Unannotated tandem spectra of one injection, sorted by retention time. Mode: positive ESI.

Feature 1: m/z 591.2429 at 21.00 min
261.215 100
313.316 82

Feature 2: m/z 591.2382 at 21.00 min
161.096 100
435.192 80
532.278 66

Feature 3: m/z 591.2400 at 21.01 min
499.282 100

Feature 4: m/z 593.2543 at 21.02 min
591.257 100
159.110 17

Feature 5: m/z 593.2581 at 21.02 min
591.260 100
124.121 13
520.299 12
179.172 12

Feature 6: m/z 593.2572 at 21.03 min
591.255 100
533.254 19
484.999 10
505.210 10
591.525 9

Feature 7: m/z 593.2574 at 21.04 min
591.254 100
533.259 27
591.364 22
584.621 19
533.365 16
532.727 14
552.827 14
529.234 14
487.310 14

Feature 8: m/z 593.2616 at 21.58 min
533.261 100
534.266 28
534.330 27

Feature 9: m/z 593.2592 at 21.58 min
533.252 100
534.257 59
591.257 38
327.231 36
179.134 32
366.305 31
543.190 31

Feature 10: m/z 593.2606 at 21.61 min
533.257 100
534.255 53
242.148 18
533.486 17
270.227 15
447.215 14

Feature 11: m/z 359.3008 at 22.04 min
95.085 100
85.101 95
71.085 88
97.102 51
81.069 49
109.102 39
83.085 35
267.265 28
123.116 25
111.117 24
99.116 19
67.056 17
69.070 16
137.132 15
341.298 13
285.276 9
249.262 8
82.071 8
57.069 7
96.090 7
99.079 6
72.091 6

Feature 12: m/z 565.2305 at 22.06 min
565.237 100
95.084 10
125.113 8
267.272 7
81.066 5

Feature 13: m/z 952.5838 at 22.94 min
285.221 100
313.130 33
303.229 25
285.279 23
286.226 18
195.100 13
952.590 9
304.225 8
295.119 8
303.272 6
161.129 6
125.101 6
597.349 6
164.147 6
257.251 6
258.232 5
314.125 5
203.182 5
267.217 5

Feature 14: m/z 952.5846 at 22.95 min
285.219 100
303.231 28
313.127 24
286.226 21
195.096 20
257.223 12
295.110 8
304.238 7
597.348 6
196.119 4
312.138 4
267.218 4
286.354 4
616.429 4
336.243 4

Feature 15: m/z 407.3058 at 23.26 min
179.105 100
161.098 18
133.104 17
180.110 15
121.063 15
107.084 11
229.216 8
135.117 7
94.075 6
105.071 6
197.116 6
134.101 5

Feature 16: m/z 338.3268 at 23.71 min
83.085 100
97.101 94
69.069 81
81.071 45
71.085 45
100.075 43
114.090 41
95.085 40
135.116 34
109.100 32
121.102 27
111.118 26
111.082 25
85.099 23
149.130 22
97.064 21
128.106 19
86.060 19
142.122 19
107.085 19
139.110 17
67.054 15

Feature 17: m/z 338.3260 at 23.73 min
83.086 100
97.101 93
69.069 92
95.085 59
81.069 50
111.117 46
85.101 40
135.116 39
100.075 37
71.086 36
114.092 35
97.064 34
121.101 32
125.095 29
111.080 27
109.100 25
128.106 25
149.132 21
67.054 19
107.085 18
84.087 18
139.114 16

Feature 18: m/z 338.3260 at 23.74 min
83.085 100
97.100 94
69.070 67
95.085 57
114.090 47
111.116 41
109.100 40
81.069 40
128.107 36
71.086 35
121.102 35
100.076 34
111.080 32
135.118 29
85.101 28
107.085 26
123.116 26
97.065 24
139.111 22
86.060 21
149.133 21
125.096 19

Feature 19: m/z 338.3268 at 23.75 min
83.085 100
97.100 83
69.070 75
95.086 44
81.071 42
71.086 38
85.101 37
100.075 37
97.063 35
114.094 34
121.101 33
135.117 30
109.102 30
111.117 28
111.079 28
123.116 24
125.095 23
149.129 23
86.059 22
93.068 21
107.085 21
128.106 19

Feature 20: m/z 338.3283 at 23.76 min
83.085 100
97.101 79
69.070 69
81.069 45
71.085 42
95.087 41
109.100 38
111.115 33
114.091 32
135.118 29
121.102 26
85.100 26
128.108 25
100.077 22
111.081 22
86.060 20
107.085 19
97.066 18
125.097 18
72.081 15
149.133 14
170.155 13

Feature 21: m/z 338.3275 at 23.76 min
83.085 100
97.100 78
69.069 73
95.086 54
81.069 52
71.086 43
135.118 38
109.101 35
114.091 34
100.077 29
97.065 29
111.117 28
86.059 24
121.103 23
149.132 23
85.101 22
128.105 18
142.123 18
107.084 17
111.080 16
125.094 15
93.071 14

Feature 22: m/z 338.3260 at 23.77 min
83.084 100
97.101 85
69.070 54
114.090 51
95.085 48
81.069 35
100.075 34
111.080 33
135.117 30
109.101 30
111.116 30
85.099 26
71.084 25
121.101 24
125.097 21
149.134 16
86.061 16
156.140 16
139.109 16
107.084 15
142.121 15
97.065 15

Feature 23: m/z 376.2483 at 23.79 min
302.185 100
293.190 75
292.198 48
209.130 29
222.803 19

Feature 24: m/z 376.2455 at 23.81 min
293.188 100
302.185 64
292.201 55
190.171 52
218.131 49
318.349 40
208.142 36

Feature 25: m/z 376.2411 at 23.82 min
302.183 100
220.873 65
293.184 58
209.129 45
292.212 27

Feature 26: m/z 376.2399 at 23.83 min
302.185 100
209.129 47
293.186 34
303.186 31
218.150 25
276.173 25
374.226 23
292.196 20

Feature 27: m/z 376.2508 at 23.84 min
293.182 100
302.192 97
292.193 74
209.130 65
358.247 56
275.177 37
129.086 34

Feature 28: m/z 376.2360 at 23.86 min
302.188 100
209.128 78
293.186 76
292.200 58
302.243 54

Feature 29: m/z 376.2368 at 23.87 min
293.195 100
302.184 74
275.183 55
292.209 47
303.174 28
218.130 27
209.186 27
209.131 24
294.182 24

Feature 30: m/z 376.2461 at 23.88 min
302.190 100
292.205 96
209.130 69
294.179 35
295.200 32
358.248 29

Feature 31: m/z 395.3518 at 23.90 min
376.255 100
377.264 71
145.103 14
147.145 13
85.100 13
159.115 10
143.092 9
137.135 9
109.098 9
378.264 9
81.069 8
255.210 8
101.058 7
378.345 7
173.131 6
185.128 6
293.209 6
161.127 6
201.172 6
135.115 5

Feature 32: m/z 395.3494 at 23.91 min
376.260 100
377.257 80
145.098 13
85.098 11
133.101 11
81.071 9
161.136 9
293.204 8
121.107 8
378.258 8
107.081 7
199.142 7
242.227 6
303.324 6
147.112 6
105.070 6
95.087 5
97.098 5
135.119 5
117.067 5
119.095 5
159.119 5

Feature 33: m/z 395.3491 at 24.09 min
376.255 100
377.260 62
95.085 27
159.117 23
147.114 22
133.101 18
81.068 16
107.083 15
109.100 14
173.126 14
119.087 12
378.258 12
131.086 12
83.088 10
145.102 10
121.100 9
146.100 9
135.118 9
71.098 9
97.102 7
84.090 6
214.228 6

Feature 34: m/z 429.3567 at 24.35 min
155.105 100
81.067 66
95.088 53
393.345 42
215.172 36
411.358 34
109.101 34
156.113 31
147.109 28
175.118 26
273.304 26
337.103 25
275.297 25
137.129 24
163.113 24
83.084 23
393.309 23
123.086 22
135.136 22
257.158 22
113.081 21

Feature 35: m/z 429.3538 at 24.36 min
81.071 100
411.367 78
155.105 66
175.108 43
412.419 35
95.085 35
97.101 35
135.116 33
412.377 33
161.092 29
412.333 27
85.102 26
83.083 26
147.115 25
253.185 24
413.356 24
173.126 23
393.360 22
109.102 22
71.084 21
171.152 21
185.133 21

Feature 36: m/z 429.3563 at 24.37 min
411.361 100
109.102 76
412.361 70
123.111 60
155.107 51
81.069 43
175.120 43
95.087 41
157.099 35
163.149 34
135.119 30
137.129 30
303.273 30
85.100 29
313.288 28
79.051 27
145.103 27
149.095 26
211.143 26
215.151 25
412.423 25
107.082 25

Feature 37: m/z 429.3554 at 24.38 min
411.360 100
81.070 94
411.402 90
155.110 89
95.083 83
233.204 72
412.365 68
123.122 60
173.132 58
111.117 52
211.144 52
109.104 51
160.125 48
97.102 46
189.157 45
393.407 44
177.149 43
188.162 42
271.200 42
83.084 41
393.350 41
135.112 40

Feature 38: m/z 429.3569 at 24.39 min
95.087 100
123.117 95
155.107 91
411.360 81
81.075 76
393.358 70
145.102 60
191.139 57
112.125 54
97.100 51
71.081 49
69.068 47
299.236 45
107.083 43
369.325 43
147.142 42
175.101 42
165.140 41
191.177 41
412.352 40
109.098 37
149.093 37

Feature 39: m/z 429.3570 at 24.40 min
411.367 100
95.086 71
412.367 48
97.100 47
159.143 44
109.100 39
393.345 39
175.117 37
135.117 35
177.166 33
173.123 32
253.192 32
393.426 31
211.138 30
149.131 29
239.185 29
97.065 29
163.141 29
123.115 28
155.103 27

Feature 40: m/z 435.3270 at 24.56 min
179.106 100
161.097 16
133.098 12
121.063 9
135.118 8
107.087 8
137.057 8
257.238 7
109.071 6
197.113 6
376.229 5

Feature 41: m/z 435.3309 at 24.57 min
179.107 100
161.098 16
133.098 14
180.106 14
135.116 10
121.063 10
376.264 8
197.113 6
162.097 5
108.087 5

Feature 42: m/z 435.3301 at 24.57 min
179.106 100
161.095 21
180.107 20
133.100 13
91.053 7
137.094 6
197.117 6
135.117 5
107.085 5
257.292 5
93.068 4

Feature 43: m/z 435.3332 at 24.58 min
179.108 100
161.093 20
133.099 18
180.112 14
121.060 10
107.086 10
135.122 9
109.109 5
197.116 5

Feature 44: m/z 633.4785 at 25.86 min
455.368 100
304.253 70
161.134 45
85.067 43
456.368 41
126.136 36
162.133 32
131.081 29
304.321 29
179.137 27
348.252 26

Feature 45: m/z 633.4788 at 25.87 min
455.359 100
304.264 51
85.064 44
456.377 36
161.129 30
348.272 28
179.147 28
347.283 26
119.084 25
270.239 23
126.126 20
187.092 19

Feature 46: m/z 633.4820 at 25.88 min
455.359 100
456.370 30
304.267 26
161.129 24
179.141 24
126.126 15
347.274 14
85.067 12
347.335 11
105.072 10
271.233 10
169.127 9

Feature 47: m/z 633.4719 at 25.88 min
455.371 100
179.141 72
161.133 64
347.270 57
456.354 45
85.066 40
304.255 36
456.437 34
287.276 32
105.071 28
269.224 28
455.521 19
457.379 19
126.128 18
348.275 17

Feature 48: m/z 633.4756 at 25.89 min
455.363 100
179.142 35
456.361 35
347.265 30
304.260 24
105.071 23
85.066 13
161.136 11
456.449 11
455.460 10

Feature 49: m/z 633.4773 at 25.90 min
455.365 100
85.063 43
161.131 29
179.139 25
456.367 24
126.131 23
304.271 22
105.072 19
81.071 15
347.259 12
545.045 12
287.251 12
274.182 11

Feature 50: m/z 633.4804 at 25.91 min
455.360 100
161.134 43
347.266 42
456.368 40
85.062 32
179.144 30
304.263 22
126.127 20
105.071 17
169.145 14
305.279 14
109.105 13

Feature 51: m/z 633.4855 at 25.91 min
633.490 100
455.367 23
456.365 15
304.260 13
85.064 10
161.139 8
179.143 7
105.069 5
109.102 5
126.125 5
347.267 4
615.505 4
348.265 4
137.131 4
278.206 4
162.136 3
275.183 3
180.174 3
329.273 3
180.142 3
287.239 3
305.266 3

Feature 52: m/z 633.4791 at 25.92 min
455.367 100
161.133 57
85.065 43
179.144 41
456.357 37
304.292 36
347.264 28
217.225 17
169.135 16

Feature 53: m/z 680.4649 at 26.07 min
663.449 100
664.452 42
607.407 38
608.403 17
551.315 12
608.504 8
663.624 7
665.460 7

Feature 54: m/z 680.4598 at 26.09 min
663.458 100
664.451 41
607.383 38
608.404 19
665.436 11
551.323 8
665.541 8
609.399 6
607.738 5
340.240 5

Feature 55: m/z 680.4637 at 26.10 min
663.451 100
664.462 58
607.383 48
665.451 24
608.370 14
552.330 11
552.385 9
663.684 9
551.328 9
469.766 6
607.539 5

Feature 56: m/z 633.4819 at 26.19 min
455.361 100
305.263 58
179.142 49
456.358 48
304.262 36
161.124 31
347.284 28
180.148 28
350.352 27
85.063 26
79.058 25

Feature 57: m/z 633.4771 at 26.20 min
455.349 100
304.260 68
179.141 47
161.131 43
305.263 37
348.254 33
85.062 31
456.366 30
105.066 29
306.273 24

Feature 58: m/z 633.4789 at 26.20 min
455.366 100
456.375 60
161.131 57
304.261 49
179.144 24
126.122 21
455.434 18
269.233 18
162.136 17
347.262 17
631.485 17
615.537 15
304.355 15

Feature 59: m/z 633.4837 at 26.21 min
455.365 100
304.265 72
161.133 64
85.071 43
631.512 39
105.070 37
147.105 37
126.125 36
179.142 35
127.076 32
456.362 32
348.312 31
347.267 30
269.216 30
220.173 28

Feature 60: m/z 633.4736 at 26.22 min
455.356 100
105.069 67
304.263 60
456.361 55
161.133 51
85.065 45
179.155 41
347.275 38
631.504 34
304.315 33
305.293 28
152.120 25
305.257 25

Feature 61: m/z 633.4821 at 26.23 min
455.350 100
304.259 87
347.264 74
456.362 69
85.068 35
161.133 34
162.136 34
193.127 32
277.225 32
106.072 30
330.229 30
331.177 28
631.804 27

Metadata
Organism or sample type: Eremophila forrestii
Acquired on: micrOTOF-Q II
Phylogenetic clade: h10
Setting: eremean
Material: leaf extract
Study: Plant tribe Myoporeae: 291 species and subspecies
